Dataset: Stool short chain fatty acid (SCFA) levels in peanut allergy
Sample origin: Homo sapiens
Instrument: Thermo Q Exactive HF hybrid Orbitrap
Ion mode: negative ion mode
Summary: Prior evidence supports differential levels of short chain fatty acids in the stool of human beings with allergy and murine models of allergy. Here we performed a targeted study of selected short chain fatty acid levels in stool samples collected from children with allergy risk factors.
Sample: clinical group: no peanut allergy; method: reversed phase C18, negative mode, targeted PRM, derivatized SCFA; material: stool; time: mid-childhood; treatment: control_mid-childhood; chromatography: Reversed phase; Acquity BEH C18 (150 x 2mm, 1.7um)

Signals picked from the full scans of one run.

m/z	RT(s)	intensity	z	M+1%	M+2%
243.087	302	8.1e3	-	-	-
173.936	302	6.7e3	-	-	-
390.891	302	6.7e3	-	-	-
161.044	302	6.6e3	-	-	-
200.997	302	6.1e3	-	-	-
373.904	302	8.3e3	-	-	-
317.921	302	7.6e3	-	-	-
332.916	302	7.3e3	-	-	-
243.917	302	6.8e3	-	-	-
157.061	302	5.8e3	-	-	-
178.878	302	5.7e3	-	-	-
384.893	303	1.1e4	-	-	-
221.842	303	7.8e3	-	-	-
360.104	303	7.6e3	-	-	-
238.880	303	7.0e3	-	-	-
164.894	303	6.0e3	-	-	-
243.955	303	1.1e4	-	-	-
355.854	303	8.0e3	-	-	-
163.940	303	7.9e3	-	-	-
424.818	303	7.8e3	-	-	-
333.915	303	7.0e3	-	-	-
323.900	303	7.8e3	-	-	-
174.996	304	1.8e4	-	-	-
183.913	304	9.4e3	-	-	-
321.942	304	7.1e3	-	-	-
239.934	304	6.9e3	-	-	-
245.892	304	6.2e3	-	-	-
204.966	304	7.8e3	-	-	-
191.930	304	7.0e3	-	-	-
152.924	304	6.9e3	-	-	-
462.878	304	7.8e3	-	-	-
256.920	304	6.8e3	-	-	-
460.856	304	6.5e3	-	-	-
495.845	304	6.3e3	-	-	-
187.910	305	8.2e3	-	-	-
242.887	305	7.3e3	-	-	-
258.891	305	6.7e3	-	-	-
254.905	305	6.3e3	-	-	-
405.876	305	8.6e3	-	-	-
427.146	305	8.2e3	-	-	-
166.960	305	6.3e3	-	-	-
187.060	305	1.0e4	-	-	-
433.836	305	7.7e3	-	-	-
384.862	305	7.6e3	-	-	-
350.923	305	6.5e3	-	-	-
237.955	306	7.6e3	-	-	-
213.037	306	6.5e3	-	-	-
174.933	306	5.9e3	-	-	-
172.829	306	7.0e3	-	-	-
162.907	306	8.3e3	-	-	-
456.878	307	6.2e3	-	-	-
273.134	307	6.1e3	-	-	-
350.858	307	8.0e3	-	-	-
417.924	307	5.9e3	-	-	-
201.905	307	8.9e3	-	-	-
247.890	307	8.5e3	-	-	-
159.859	307	6.3e3	-	-	-
180.929	308	1.2e4	-	-	-
188.887	308	8.3e3	-	-	-
198.922	308	7.9e3	-	-	-
254.905	308	7.6e3	-	-	-
306.877	308	7.1e3	-	-	-
282.953	308	7.0e3	-	-	-
301.934	308	6.6e3	-	-	-
157.061	308	6.0e3	-	-	-
196.943	308	1.4e4	-	-	-
159.981	308	6.9e3	-	-	-
231.853	308	6.1e3	-	-	-
323.099	308	9.9e3	-	-	-
176.899	308	9.8e3	-	-	-
214.032	308	6.7e3	-	-	-
269.906	308	6.4e3	-	-	-
200.997	308	5.8e3	-	-	-
367.906	308	6.6e3	-	-	-
272.880	308	6.5e3	-	-	-
358.860	309	1.2e4	-	-	-
261.850	309	7.7e3	-	-	-
186.911	310	7.9e3	-	-	-
168.947	310	8.9e3	-	-	-
189.029	310	6.9e3	-	-	-
368.919	310	5.7e3	-	-	-
361.966	310	1.7e4	-	-	-
289.890	310	8.9e3	-	-	-
191.930	310	8.7e3	-	-	-
355.855	310	7.9e3	-	-	-
184.889	310	7.8e3	-	-	-
217.958	310	7.2e3	-	-	-
360.977	310	2.5e4	-	-	-
362.974	310	1.5e4	-	-	-
397.971	310	1.3e4	-	-	-
430.860	310	9.9e3	-	-	-
188.887	310	9.5e3	-	-	-
197.922	310	9.5e3	-	-	-
314.923	310	8.1e3	-	-	-
367.042	311	1.0e4	-	-	-
383.027	311	9.0e3	-	-	-
222.919	311	8.5e3	-	-	-
250.915	311	6.1e3	-	-	-
361.045	311	2.7e4	-	-	-
348.055	311	2.4e4	-	-	-
377.071	311	1.8e4	-	-	-
457.011	311	1.1e4	-	-	-
203.091	311	8.3e3	-	-	-
467.040	311	2.6e4	-	-	-
461.023	311	2.1e4	-	-	-
359.969	311	2.0e4	-	-	-
475.988	311	1.7e4	-	-	-
423.842	311	7.3e3	-	-	-
332.916	311	6.6e3	-	-	-
163.940	311	6.5e3	-	-	-
299.840	311	6.4e3	-	-	-
323.034	311	2.2e4	-	-	-
387.943	311	1.2e4	-	-	-
416.043	311	1.0e4	-	-	-
391.021	311	9.8e3	-	-	-
350.858	311	7.8e3	-	-	-
162.907	311	7.5e3	-	-	-
226.900	311	7.5e3	-	-	-
192.970	311	6.8e3	-	-	-
365.003	311	6.3e3	-	-	-
350.923	311	6.1e3	-	-	-
383.037	312	1.2e4	-	-	-
389.940	312	9.8e3	-	-	-
209.012	312	6.7e3	-	-	-
213.037	312	6.6e3	-	-	-
268.920	312	9.6e3	-	-	-
259.909	312	6.8e3	-	-	-
168.947	312	7.3e3	-	-	-
166.013	312	7.2e3	-	-	-
186.911	312	6.4e3	-	-	-
324.858	312	6.2e3	-	-	-
324.942	313	6.9e3	-	-	-
189.076	313	8.2e3	-	-	-
258.891	313	7.8e3	-	-	-
300.919	313	7.2e3	-	-	-
452.871	313	6.8e3	-	-	-
191.930	314	7.4e3	-	-	-
273.923	314	7.1e3	-	-	-
152.924	314	6.5e3	-	-	-
366.930	314	5.9e3	-	-	-
291.864	314	7.7e3	-	-	-
174.997	314	1.7e4	-	-	-
187.910	314	6.8e3	-	-	-
213.076	314	6.0e3	-	-	-
179.034	315	6.9e3	-	-	-
172.829	315	6.8e3	-	-	-
324.942	315	6.4e3	-	-	-
243.917	315	5.8e3	-	-	-
181.931	315	7.9e3	-	-	-
375.843	315	7.0e3	-	-	-
377.857	315	6.9e3	-	-	-
251.901	315	6.1e3	-	-	-
174.914	316	1.8e4	-	-	-
387.875	316	7.1e3	-	-	-
282.879	316	6.4e3	-	-	-
333.877	316	7.0e3	-	-	-
367.906	316	6.8e3	-	-	-
318.951	316	6.5e3	-	-	-
215.066	316	6.3e3	-	-	-
432.865	316	6.3e3	-	-	-
385.938	316	6.0e3	-	-	-
226.069	316	5.8e3	-	-	-
234.157	316	8.4e3	-	-	-
191.930	316	8.2e3	-	-	-
168.946	316	7.5e3	-	-	-
150.885	316	6.0e3	-	-	-
289.890	316	7.9e3	-	-	-
273.134	316	6.6e3	-	-	-
203.092	316	6.2e3	-	-	-
226.900	316	6.0e3	-	-	-
464.868	317	8.4e3	-	-	-
209.012	317	6.6e3	-	-	-
271.907	317	6.2e3	-	-	-
285.097	317	5.8e3	-	-	-
319.888	317	8.3e3	-	-	-
273.923	317	6.3e3	-	-	-
256.920	317	5.9e3	-	-	-
236.911	317	5.7e3	-	-	-
390.874	318	8.3e3	-	-	-
433.836	318	6.5e3	-	-	-
226.900	318	6.4e3	-	-	-
405.876	318	7.2e3	-	-	-
333.915	318	8.0e3	-	-	-
400.909	318	7.6e3	-	-	-
163.940	318	7.2e3	-	-	-
207.975	318	5.9e3	-	-	-
288.914	319	8.5e3	-	-	-
352.911	319	6.3e3	-	-	-
247.890	319	8.1e3	-	-	-
187.941	319	7.7e3	-	-	-
333.877	319	6.8e3	-	-	-
272.880	319	6.6e3	-	-	-
417.924	319	6.2e3	-	-	-
217.071	319	5.9e3	-	-	-
165.893	319	5.7e3	-	-	-
235.990	319	1.0e4	-	-	-
250.915	319	6.8e3	-	-	-
278.937	320	6.4e3	-	-	-
243.010	320	5.9e3	-	-	-
158.892	320	7.8e3	-	-	-
